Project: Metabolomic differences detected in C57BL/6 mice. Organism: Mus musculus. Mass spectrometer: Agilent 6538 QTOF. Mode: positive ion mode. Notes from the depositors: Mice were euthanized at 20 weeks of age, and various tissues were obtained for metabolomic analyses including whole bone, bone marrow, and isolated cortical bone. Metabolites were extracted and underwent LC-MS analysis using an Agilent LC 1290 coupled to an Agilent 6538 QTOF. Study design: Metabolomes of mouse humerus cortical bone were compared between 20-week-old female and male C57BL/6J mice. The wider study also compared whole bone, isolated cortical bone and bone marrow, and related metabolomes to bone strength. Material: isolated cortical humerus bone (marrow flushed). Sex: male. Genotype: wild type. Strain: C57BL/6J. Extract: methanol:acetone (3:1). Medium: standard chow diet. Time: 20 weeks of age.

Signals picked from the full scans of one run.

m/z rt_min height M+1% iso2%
964.784 22.76 2.7e3 - -
312.040 22.76 1.9e3 - -
228.949 22.76 1.8e3 - -
421.896 22.76 1.8e3 - -
751.793 22.76 1.2e3 - -
767.773 22.76 1.1e3 - -
556.848 22.78 6.0e3 - -
447.901 22.78 4.4e3 - -
845.788 22.78 2.4e3 - -
252.965 22.78 1.6e3 - -
683.812 22.78 1.3e3 - -
938.777 22.80 2.1e3 63 -
940.797 22.80 1.9e3 - -
332.325 22.80 1.7e3 - -
412.844 22.80 1.5e3 - -
165.135 22.80 1.3e3 - -
1092.729 22.80 1.1e3 - -
404.912 22.82 6.2e3 - -
855.818 22.82 2.9e3 - -
410.854 22.82 1.9e3 - -
394.883 22.82 1.8e3 - -
897.800 22.82 1.7e3 - -
804.829 22.82 1.6e3 - -
829.814 22.82 1.4e3 - -
787.831 22.85 3.0e3 - -
349.176 22.85 2.0e3 - -
818.770 22.85 2.0e3 - -
369.252 22.85 1.9e3 - -
273.160 22.85 1.6e3 - -
1048.744 22.85 1.5e3 - -
786.826 22.87 2.0e3 - -
761.829 22.87 2.0e3 - -
354.886 22.87 1.9e3 - -
752.785 22.87 1.8e3 - -
776.790 22.87 1.7e3 - -
240.224 22.87 1.7e3 - -
844.783 22.87 1.6e3 - -
708.791 22.87 1.6e3 - -
616.804 22.87 1.4e3 - -
320.855 22.87 1.2e3 - -
703.855 22.87 1.2e3 - -
1075.758 22.87 1.1e3 - -
478.838 22.89 1.9e3 - -
830.806 22.89 1.7e3 - -
1016.781 22.89 1.6e3 - -
1117.737 22.89 1.4e3 - -
572.816 22.89 1.1e3 - -
161.013 22.92 2.9e3 - -
724.768 22.92 1.4e3 - -
315.181 22.92 1.3e3 - -
267.113 22.92 1.2e3 - -
982.762 22.92 1.2e3 - -
998.754 22.92 1.2e3 - -
598.842 22.94 3.7e3 - -
231.053 22.94 2.4e3 - -
546.823 22.94 2.2e3 - -
379.907 22.94 2.1e3 - -
718.845 22.94 2.1e3 - -
614.810 22.94 2.0e3 - -
505.860 22.94 2.0e3 - -
913.779 22.94 1.9e3 - -
303.135 22.94 1.6e3 - -
480.834 22.94 1.2e3 - -
915.776 22.94 1.2e3 - -
120.983 22.96 6.1e3 - -
600.835 22.96 1.5e3 - -
956.744 22.96 1.3e3 - -
651.864 22.98 2.4e3 - -
938.764 22.98 2.3e3 - -
213.144 22.98 1.8e3 - -
954.744 22.98 1.8e3 - -
204.058 22.98 1.7e3 - -
860.746 22.98 1.4e3 - -
437.183 23.01 3.4e3 - -
215.119 23.01 2.2e3 - -
412.851 23.01 1.8e3 - -
996.721 23.01 1.6e3 - -
557.866 23.01 1.6e3 - -
228.954 23.01 1.5e3 - -
928.730 23.01 1.5e3 - -
269.985 23.01 1.5e3 - -
463.296 23.01 1.3e3 - -
965.791 23.01 1.3e3 - -
128.952 23.01 1.2e3 - -
399.298 23.01 1.2e3 - -
650.861 23.03 1.5e3 - -
189.134 23.03 1.4e3 - -
684.795 23.05 1.7e3 - -
609.871 23.05 1.4e3 - -
548.818 23.05 1.3e3 - -
1024.737 23.05 1.1e3 - -
558.844 23.07 2.1e3 - -
282.271 23.07 1.8e3 - -
708.810 23.07 1.5e3 - -
1158.706 23.07 1.4e3 - -
217.923 23.07 1.4e3 - -
786.826 23.10 2.1e3 - -
116.106 23.10 2.1e3 - -
447.283 23.10 1.9e3 - -
213.139 23.10 1.9e3 - -
